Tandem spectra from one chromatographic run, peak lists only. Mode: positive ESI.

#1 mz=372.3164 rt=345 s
{85.0286, 100};{136.0100, 19};{176.8979, 21};{189.1754, 20};{205.0694, 24};{244.9221, 19}
{292.1615, 26};{293.2116, 19};{302.9290, 20};{308.9976, 18};{313.2377, 21};{348.0035, 22}
{348.7002, 27};{349.0106, 20};{354.2946, 19};{360.0084, 22};{366.8958, 21};{370.2863, 23}

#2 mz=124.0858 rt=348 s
{102.9669, 5};{109.0289, 10};{122.0476, 11};{124.0876, 100}

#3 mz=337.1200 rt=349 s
{87.0397, 62};{136.9328, 81};{194.0423, 88};{251.1191, 50};{256.0924, 66};{268.9776, 84}
{271.0015, 78};{273.0554, 84};{293.1882, 59};{294.1331, 62};{323.9892, 94};{334.1103, 56}
{335.3009, 100}

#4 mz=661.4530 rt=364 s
{75.0244, 10};{146.0948, 9};{147.0103, 9};{196.8784, 8};{197.0049, 8};{233.1770, 11}
{273.1229, 7};{312.9961, 11};{334.1598, 10};{344.0761, 7};{351.0424, 8};{415.2235, 9}
{487.7210, 8};{496.3584, 12};{558.0662, 9};{596.5245, 11};{630.1555, 10};{661.4545, 100}

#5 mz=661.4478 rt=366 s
{149.0197, 7};{177.0151, 7};{177.0543, 10};{196.0229, 8};{213.0305, 8};{229.1558, 11}
{302.8798, 11};{308.1054, 9};{328.1128, 8};{333.1227, 9};{371.1798, 10};{372.1588, 9}
{595.9905, 10};{619.4025, 10};{644.2668, 8};{658.4501, 9};{659.3118, 9};{661.4554, 100}

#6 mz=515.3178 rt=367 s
{86.0982, 7};{99.0886, 5};{104.1065, 57};{125.0002, 7};{141.1788, 5};{146.9667, 5}
{174.0190, 5};{203.0447, 5};{206.1579, 5};{273.0905, 5};{275.2025, 5};{301.1754, 6}
{313.2743, 20};{314.2763, 15};{459.2469, 77};{460.2535, 28};{513.8148, 5};{515.3194, 100}

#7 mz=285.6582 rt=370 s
{90.9780, 47};{104.1087, 86};{121.0857, 49};{125.0011, 51};{136.9304, 47};{140.0647, 49}
{142.9439, 86};{149.0101, 49};{156.0027, 67};{162.9463, 92};{176.0495, 80};{180.9572, 49}
{228.9784, 55};{242.0463, 75};{252.1693, 61};{271.7828, 63};{275.1583, 49};{277.1510, 100}

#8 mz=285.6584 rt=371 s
{104.1110, 38};{130.9990, 28};{155.1310, 33};{167.0204, 61};{184.0712, 100};{194.9725, 33}
{212.0777, 44};{224.9146, 52};{241.0365, 28};{241.1469, 42};{254.1386, 38};{261.1335, 38}
{268.1506, 30};{269.3047, 42};{272.0081, 44};{277.1598, 39};{279.1537, 30};{282.3199, 56}

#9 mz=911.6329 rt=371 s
{104.1084, 12};{116.0701, 3};{117.0894, 3};{148.0829, 4};{173.0807, 3};{184.0721, 7}
{317.0716, 3};{352.0726, 3};{408.7565, 3};{424.7095, 4};{440.2878, 5};{515.3256, 6}
{518.2841, 4};{540.9615, 3};{590.2817, 3};{708.0226, 5};{843.7888, 3};{911.6298, 100}

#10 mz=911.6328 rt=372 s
{104.1064, 11};{208.0986, 3};{305.9210, 5};{392.9501, 4};{459.2215, 4};{459.2438, 5}
{489.7041, 3};{496.3563, 3};{518.3186, 10};{588.3091, 5};{616.6212, 3};{706.4653, 3}
{748.6218, 4};{763.1135, 3};{850.9442, 3};{851.4628, 3};{907.1816, 3};{911.6370, 100}

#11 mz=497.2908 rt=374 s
{86.0982, 4};{104.1077, 33};{125.0003, 14};{184.0736, 100};{185.0772, 7};{258.1096, 3}
{313.2726, 6};{478.3277, 8}

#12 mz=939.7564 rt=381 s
{321.2116, 9};{339.2208, 49};{340.2246, 8};{345.2422, 12};{357.2318, 62};{358.2355, 10}
{375.2421, 23};{376.2441, 5};{639.4885, 100};{640.4927, 45};{641.4915, 9}

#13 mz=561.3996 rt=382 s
{142.9463, 4};{152.0669, 3};{177.0158, 4};{181.0359, 4};{193.1051, 4};{239.0886, 3}
{251.1174, 3};{263.1241, 3};{278.0837, 4};{409.2578, 4};{411.2590, 4};{498.5495, 3}
{500.2311, 4};{526.4470, 5};{558.4241, 3};{559.3530, 6};{559.4190, 3};{561.3998, 100}

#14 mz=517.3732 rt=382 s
{83.9509, 6};{91.0297, 5};{104.1075, 6};{133.0839, 5};{141.0977, 6};{146.9840, 8}
{184.0722, 23};{192.8726, 5};{200.0825, 6};{216.0029, 5};{241.1711, 7};{242.2802, 5}
{357.2299, 7};{384.1215, 6};{459.1564, 5};{459.2387, 11};{496.1351, 8};{517.3741, 100}

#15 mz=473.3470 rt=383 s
{111.0849, 4};{117.0890, 6};{175.1354, 4};{221.0458, 4};{241.2815, 5};{292.3014, 5}
{303.1901, 4};{315.0257, 6};{321.2026, 5};{339.2204, 4};{348.9484, 5};{363.1721, 4}
{373.2245, 4};{375.2606, 5};{426.2786, 4};{433.2330, 5};{447.2001, 7};{473.3442, 100}

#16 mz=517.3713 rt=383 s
{86.0977, 13};{104.0873, 9};{104.1121, 12};{119.0936, 11};{124.9889, 9};{132.8284, 10}
{184.0745, 22};{219.0641, 8};{223.1002, 10};{313.2769, 28};{338.2132, 8};{399.2569, 10}
{415.2260, 9};{434.1321, 10};{459.2487, 28};{460.2651, 9};{496.9215, 12};{517.3742, 100}

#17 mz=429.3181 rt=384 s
{149.1307, 3};{184.0683, 3};{248.2463, 3};{261.0458, 4};{267.9633, 3};{337.3471, 3}
{347.1668, 3};{366.3174, 4};{376.2403, 4};{396.9835, 3};{398.1232, 3};{401.3042, 3}
{422.7903, 4};{427.2024, 3};{427.2301, 4};{427.2717, 3};{427.3653, 13};{429.3182, 100}

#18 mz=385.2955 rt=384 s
{81.0711, 13};{119.0602, 7};{163.1447, 7};{223.1693, 7};{224.9465, 7};{252.9406, 7}
{270.1176, 9};{275.1533, 6};{325.1951, 6};{326.9819, 9};{339.2122, 10};{348.3267, 8}
{349.1968, 6};{358.2333, 6};{359.0190, 6};{364.0806, 7};{367.3187, 6};{385.2935, 100}

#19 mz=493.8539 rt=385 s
{86.0982, 3};{104.1073, 36};{117.0917, 4};{125.0003, 8};{155.0091, 7};{164.0844, 3}
{184.0733, 100};{185.0824, 6};{313.2844, 3};{341.2480, 4};{478.2870, 3};{478.3315, 11}

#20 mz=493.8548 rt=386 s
{86.0990, 5};{98.9908, 4};{103.0545, 4};{104.1076, 25};{105.1145, 4};{125.0011, 10}
{143.0096, 3};{158.9579, 3};{184.0714, 100};{185.0785, 3};{223.8841, 3};{224.9500, 4}
{311.2592, 3};{341.3699, 4};{353.3087, 3};{434.2190, 3};{436.8745, 5};{478.3257, 3}

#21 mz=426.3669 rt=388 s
{84.0866, 27};{85.0296, 100};{135.1248, 26};{145.0083, 23};{152.1023, 22};{205.0059, 20}
{229.1813, 22};{250.1717, 27};{255.1584, 21};{265.2548, 27};{265.3341, 40};{311.2133, 20}
{321.1049, 26};{322.9017, 34};{331.2236, 25};{367.2766, 36};{383.1965, 25};{424.3801, 53}

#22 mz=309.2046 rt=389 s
{80.9485, 8};{81.0681, 9};{131.0494, 7};{140.0663, 6};{174.1061, 5};{205.0563, 6}
{221.1420, 5};{227.7488, 9};{230.1468, 10};{261.0602, 5};{265.9163, 6};{275.1992, 7}
{277.0059, 7};{289.0591, 10};{306.0974, 9};{307.2229, 7};{307.2934, 6};{309.2040, 100}

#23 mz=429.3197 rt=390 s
{107.0887, 5};{163.1468, 6};{167.1095, 5};{172.0717, 5};{188.1054, 5};{225.9839, 4}
{226.9516, 4};{243.0322, 5};{288.2338, 4};{302.0908, 5};{321.0872, 5};{333.9019, 5}
{353.9212, 6};{357.2003, 6};{359.2466, 5};{426.3514, 10};{427.3561, 19};{429.3181, 100}

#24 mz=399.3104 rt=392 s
{85.0266, 18};{126.0281, 5};{133.1015, 6};{135.0061, 4};{149.1288, 4};{167.1406, 6}
{181.0153, 4};{184.0706, 4};{189.9131, 4};{202.0098, 4};{253.0409, 8};{328.6880, 8}
{341.2493, 5};{356.0986, 5};{373.2231, 4};{375.2430, 5};{376.0107, 8};{399.3066, 100}

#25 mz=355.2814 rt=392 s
{75.0235, 9};{77.0204, 8};{86.0411, 15};{107.0522, 21};{115.0788, 11};{119.0860, 8}
{135.1257, 15};{139.1423, 7};{184.1108, 9};{202.1208, 7};{265.1411, 11};{303.1760, 11}
{313.2986, 8};{315.1700, 8};{331.3022, 22};{349.3088, 8};{351.0445, 12};{355.2804, 100}

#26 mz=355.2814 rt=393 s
{79.0244, 12};{85.1013, 6};{107.0492, 8};{117.0343, 9};{152.0144, 5};{167.0337, 7}
{209.0868, 7};{214.1564, 6};{227.1107, 6};{288.9235, 9};{299.1537, 10};{302.1057, 6}
{331.2543, 7};{331.2870, 7};{333.3105, 6};{353.1374, 6};{353.2960, 9};{355.2812, 100}

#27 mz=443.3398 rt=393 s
{95.0869, 4};{123.0945, 3};{130.0514, 3};{195.1218, 3};{215.9089, 3};{226.0882, 4}
{321.0483, 2};{339.2012, 3};{349.9718, 2};{359.2395, 3};{365.1568, 3};{373.1048, 2}
{398.2848, 2};{401.2977, 2};{423.2869, 2};{441.2141, 4};{443.3359, 100}

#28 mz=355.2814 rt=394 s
{87.0450, 3};{139.0677, 3};{145.0957, 3};{156.9447, 4};{159.9141, 3};{179.9700, 3}
{230.1132, 4};{262.9846, 3};{282.3029, 3};{294.0056, 4};{305.0185, 3};{320.9070, 3}
{321.1875, 3};{331.2982, 5};{332.3085, 3};{347.8043, 3};{353.2424, 3};{355.2831, 100}

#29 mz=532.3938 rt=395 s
{81.0331, 15};{104.1080, 25};{120.9728, 15};{163.0062, 13};{164.0115, 72};{215.1851, 14}
{244.9264, 16};{262.9177, 12};{273.0074, 18};{327.2932, 12};{373.1706, 13};{473.2681, 23}
{474.2742, 13};{497.2291, 15};{529.0472, 13};{529.9800, 26};{530.3348, 15};{532.3970, 100}

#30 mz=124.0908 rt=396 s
{84.9637, 100};{90.9487, 83}

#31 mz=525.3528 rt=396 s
{81.0298, 11};{88.0424, 15};{89.0609, 11};{104.1052, 13};{116.0836, 10};{117.0869, 9}
{124.9993, 15};{184.0762, 39};{260.1971, 9};{337.1099, 11};{341.3016, 64};{342.3206, 19}
{348.9735, 12};{354.2971, 16};{509.4065, 14};{510.4258, 13};{522.3512, 24};{525.3562, 100}

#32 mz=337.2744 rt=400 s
{84.0802, 7};{99.0819, 9};{109.1036, 13};{133.1006, 18};{143.0264, 10};{163.0783, 9}
{165.1701, 17};{176.1507, 10};{179.1155, 8};{189.1086, 10};{201.1675, 9};{244.2023, 7}
{263.2488, 10};{305.6784, 11};{326.3260, 9};{335.1517, 7};{335.3127, 8};{337.2771, 100}

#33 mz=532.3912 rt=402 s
{86.0964, 17};{101.0742, 9};{104.1037, 8};{120.9669, 13};{164.0054, 12};{165.0558, 8}
{195.0040, 8};{211.1042, 12};{239.0076, 8};{267.0818, 8};{329.2157, 8};{336.0052, 13}
{337.8207, 11};{348.2041, 8};{402.1995, 9};{473.2698, 15};{529.5215, 9};{532.3846, 100}

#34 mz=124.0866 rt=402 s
{83.0616, 4};{124.0880, 100}

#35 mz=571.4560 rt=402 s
{89.0624, 19};{120.9671, 20};{134.0897, 21};{182.0210, 24};{183.2118, 20};{188.0654, 18}
{220.9682, 18};{298.8599, 22};{301.9952, 22};{313.2755, 45};{361.2249, 19};{371.2249, 100}
{480.8619, 25};{496.6906, 20};{532.3817, 20};{546.9559, 18};{553.4359, 18};{571.4616, 70}

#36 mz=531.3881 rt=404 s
{83.9773, 5};{101.0730, 3};{134.0329, 3};{138.0583, 5};{161.1295, 3};{164.0048, 6}
{167.1769, 3};{232.9882, 3};{283.1218, 3};{296.1432, 3};{337.2690, 3};{376.7172, 3}
{377.2689, 3};{443.7586, 3};{447.0997, 3};{474.2606, 4};{529.2540, 3};{531.3864, 100}

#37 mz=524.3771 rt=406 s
{97.1059, 5};{106.0494, 5};{124.9980, 11};{184.0720, 100};{185.0753, 5};{253.2669, 4}
{265.1593, 6};{327.2079, 4};{341.3063, 19};{342.3065, 5};{377.2858, 4};{421.2713, 7}
{475.0513, 4};{508.2986, 4};{509.3156, 5};{509.4048, 5};{522.3534, 10};{524.3720, 37}

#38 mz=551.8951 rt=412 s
{82.9487, 32};{117.0919, 100};{118.0963, 92};{168.0405, 38};{175.1444, 45};{177.0062, 38}
{186.0941, 38};{186.1281, 36};{223.2047, 39};{256.1618, 43};{273.1898, 35};{280.0759, 32}
{340.0705, 32};{349.2692, 39};{437.1190, 35};{447.2867, 43};{451.0319, 34};{478.3348, 32}

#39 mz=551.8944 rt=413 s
{81.0316, 40};{117.0913, 100};{169.0985, 55};{191.0465, 40};{201.1624, 55};{215.0225, 56}
{266.9084, 42};{285.8735, 39};{291.2235, 48};{311.0826, 40};{361.1018, 45};{369.3415, 68}
{389.2430, 53};{410.9933, 42};{418.3325, 40};{505.3405, 56};{518.5241, 47};{534.3178, 81}

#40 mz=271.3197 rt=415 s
{83.0858, 24};{85.1048, 44};{131.0010, 21};{137.1172, 21};{145.1213, 18};{151.9718, 27}
{163.8957, 23};{211.0974, 17};{217.0668, 18};{223.1978, 14};{225.1173, 19};{253.1318, 15}
{253.7702, 69};{255.2308, 13};{271.3184, 100}

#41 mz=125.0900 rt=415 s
{84.0403, 54};{84.0585, 35};{84.9612, 100};{97.0787, 50}

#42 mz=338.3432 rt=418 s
{79.0556, 18};{111.1143, 27};{118.9834, 35};{119.0878, 19};{127.1488, 21};{129.0709, 23}
{132.0252, 23};{139.1467, 27};{173.8796, 21};{198.1892, 26};{220.8999, 22};{247.2433, 20}
{278.2467, 19};{303.3033, 19};{310.2365, 19};{311.1519, 28};{321.1267, 23};{338.3399, 100}

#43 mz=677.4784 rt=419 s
{184.0730, 58};{186.0760, 7};{213.0472, 9};{216.0871, 7};{228.9043, 9};{244.8649, 9}
{245.0602, 8};{388.9944, 10};{403.2628, 9};{421.0613, 10};{421.2298, 8};{430.9735, 9}
{515.2350, 8};{537.4879, 22};{538.5029, 11};{539.5118, 17};{675.5518, 18};{677.4795, 100}

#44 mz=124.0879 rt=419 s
{83.0612, 9};{90.9478, 10};{107.0632, 7};{124.0879, 100}

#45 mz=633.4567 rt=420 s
{142.0127, 2};{156.9854, 2};{170.9476, 3};{195.0604, 3};{204.1057, 3};{215.0781, 4}
{251.1724, 2};{274.1030, 2};{292.1021, 3};{353.2849, 3};{489.2957, 3};{495.5046, 3}
{594.9587, 3};{612.0165, 3};{622.0239, 3};{627.7312, 3};{631.3246, 5};{633.4578, 100}

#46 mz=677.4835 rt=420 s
{99.1119, 6};{184.0751, 59};{200.9939, 6};{223.1069, 6};{243.1336, 6};{257.1609, 7}
{270.9658, 6};{317.0687, 6};{379.3527, 6};{394.1696, 5};{394.8560, 8};{398.0093, 6}
{535.2183, 5};{537.4541, 7};{538.4921, 12};{631.3950, 10};{659.4896, 5};{677.4835, 100}

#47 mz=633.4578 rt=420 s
{117.0921, 6};{195.9817, 10};{213.0809, 5};{235.9676, 5};{258.0821, 5};{261.1083, 5}
{349.1323, 5};{352.3518, 7};{412.3275, 6};{444.1325, 6};{462.3746, 9};{489.1364, 5}
{494.4982, 5};{495.4355, 6};{520.2650, 6};{551.5864, 6};{624.6976, 7};{633.4568, 100}

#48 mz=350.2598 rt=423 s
{76.0498, 31};{95.0887, 21};{127.9576, 36};{130.9997, 65};{149.0084, 31};{167.0187, 25}
{191.0335, 25};{223.0466, 25};{232.7585, 42};{239.2424, 83};{273.1781, 40};{275.2584, 27}
{291.1903, 24};{313.2063, 100};{331.2165, 62};{332.2800, 21};{339.9131, 32};{348.2845, 44}

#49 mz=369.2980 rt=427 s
{101.0687, 12};{122.1073, 7};{135.1173, 12};{154.9386, 6};{170.9172, 8};{185.1537, 5}
{197.0695, 8};{270.3144, 7};{275.2770, 6};{277.2140, 8};{310.1870, 6};{325.3288, 6}
{329.9588, 5};{367.2046, 6};{367.2482, 6};{367.4119, 6};{369.2962, 100}

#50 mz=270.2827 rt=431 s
{85.0294, 6};{97.1029, 5};{116.9720, 8};{123.0750, 5};{136.9686, 5};{137.9968, 5}
{152.0049, 5};{153.0779, 7};{162.9908, 8};{185.0854, 5};{214.0982, 5};{215.1311, 4}
{223.1438, 5};{248.1772, 6};{249.1468, 8};{254.2472, 11};{267.9215, 5};{270.2803, 100}

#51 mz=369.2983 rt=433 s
{79.0548, 9};{85.0309, 9};{117.0720, 8};{149.1328, 12};{161.1295, 12};{184.0748, 8}
{249.1850, 8};{303.0295, 8};{303.1416, 9};{304.1978, 13};{309.2063, 13};{309.3240, 8}
{310.3139, 10};{319.2546, 11};{324.3280, 8};{354.1429, 8};{367.2689, 14};{369.2979, 100}

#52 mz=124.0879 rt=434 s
{107.0498, 2};{124.0867, 100}

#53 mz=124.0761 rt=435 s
{84.0584, 87};{108.9536, 100}

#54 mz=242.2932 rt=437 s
{162.1161, 100};{201.9719, 42}

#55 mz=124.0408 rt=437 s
{83.0604, 100};{124.0388, 63}

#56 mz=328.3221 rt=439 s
{103.0412, 10};{137.0575, 8};{187.0900, 8};{196.8929, 6};{197.1137, 10};{267.2731, 11}
{285.2760, 10};{288.9037, 6};{303.2726, 8};{326.2386, 7};{328.3257, 100}

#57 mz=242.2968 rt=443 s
{94.0422, 71};{140.9116, 100};{172.0864, 52};{186.1819, 71};{225.1100, 55};{232.0980, 77}

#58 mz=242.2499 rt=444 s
{81.0703, 15};{97.1035, 13};{137.1297, 19};{139.0479, 12};{172.1729, 9};{186.1477, 8}
{242.2534, 100}

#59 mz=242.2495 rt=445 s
{132.9687, 12};{139.0509, 10};{171.0719, 7};{223.1496, 6};{242.2506, 100}

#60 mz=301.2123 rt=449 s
{82.0680, 5};{95.0841, 3};{98.0708, 4};{162.0173, 4};{175.1644, 5};{222.2334, 3}
{229.1630, 3};{230.8690, 4};{239.2443, 4};{240.2480, 6};{258.2531, 20};{259.2690, 5}
{268.2298, 3};{271.9906, 3};{275.2617, 4};{276.2606, 9};{282.0867, 5};{301.2129, 100}

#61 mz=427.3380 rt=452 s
{85.0281, 6};{128.9518, 6};{166.0873, 6};{179.1143, 5};{219.0564, 11};{238.8884, 6}
{273.0175, 8};{283.2098, 6};{301.2202, 8};{311.3037, 7};{340.2206, 5};{357.1442, 5}
{369.3076, 6};{399.2848, 6};{411.3718, 11};{425.2015, 5};{425.3404, 14};{427.3387, 100}

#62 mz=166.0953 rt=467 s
{84.0271, 5};{123.0871, 8};{124.0590, 7};{124.0895, 37};{125.0824, 19};{126.0532, 5}
{150.0644, 6};{166.0979, 100}

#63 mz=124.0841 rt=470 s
{83.0663, 2};{84.0499, 1};{108.0565, 2};{116.9708, 1};{124.0878, 100}

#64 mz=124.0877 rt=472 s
{115.9633, 2};{124.0876, 100}

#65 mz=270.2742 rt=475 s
{80.9526, 57};{135.0015, 100};{173.1099, 74};{191.1447, 60};{237.1471, 86}

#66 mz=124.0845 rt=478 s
{83.0615, 2};{84.0586, 1};{107.0605, 1};{115.9432, 1};{124.0871, 100}

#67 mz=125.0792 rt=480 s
{84.0589, 81};{108.0405, 100}

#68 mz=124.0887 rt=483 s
{83.0607, 1};{84.0473, 1};{84.0548, 2};{97.9068, 2};{107.0608, 2};{116.9689, 1}
{124.0876, 100}

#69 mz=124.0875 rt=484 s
{84.0399, 1};{124.0873, 100}

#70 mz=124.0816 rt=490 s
{83.0618, 100};{107.0587, 26};{116.9679, 45}

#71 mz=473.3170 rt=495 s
{162.9063, 12};{176.9762, 11};{200.9538, 27};{211.0760, 11};{244.9141, 12};{249.0670, 60}
{304.0439, 10};{305.1315, 100};{306.1303, 13};{347.8085, 15};{361.1911, 85};{362.1993, 37}
{417.1891, 14};{417.2518, 37};{424.7319, 16};{465.0679, 11};{471.3328, 34};{473.3136, 60}

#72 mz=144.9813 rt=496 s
{85.0377, 14};{104.0450, 7};{116.9726, 6};{121.9662, 100};{131.9625, 15};{144.9829, 40}

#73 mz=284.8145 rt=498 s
{80.9436, 40};{82.9459, 42};{84.0813, 100};{135.1145, 44};{148.9433, 80};{152.0531, 58}
{169.0290, 38};{202.8649, 44};{208.9368, 71};{209.1125, 38};{230.8869, 40};{232.8806, 80}
{239.1436, 36};{261.8923, 40};{266.2730, 71};{271.1557, 69};{279.9023, 44};{283.1508, 42}

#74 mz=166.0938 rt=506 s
{83.0608, 3};{84.0467, 3};{84.0644, 4};{95.0579, 4};{107.0554, 3};{123.0912, 4}
{124.0870, 81};{125.0833, 13};{138.1019, 3};{148.0873, 8};{166.0961, 100}

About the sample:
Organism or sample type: Homo sapiens
Acquired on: impact
Run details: extract: ethanol-water (9:1); time: day 18; method: C18 reverse phase, ESI positive, Maxis Impact HD; material: feces; clinical group: healthy
Dataset: Malawi Legume Study
Keywords: Stool, metabolomics
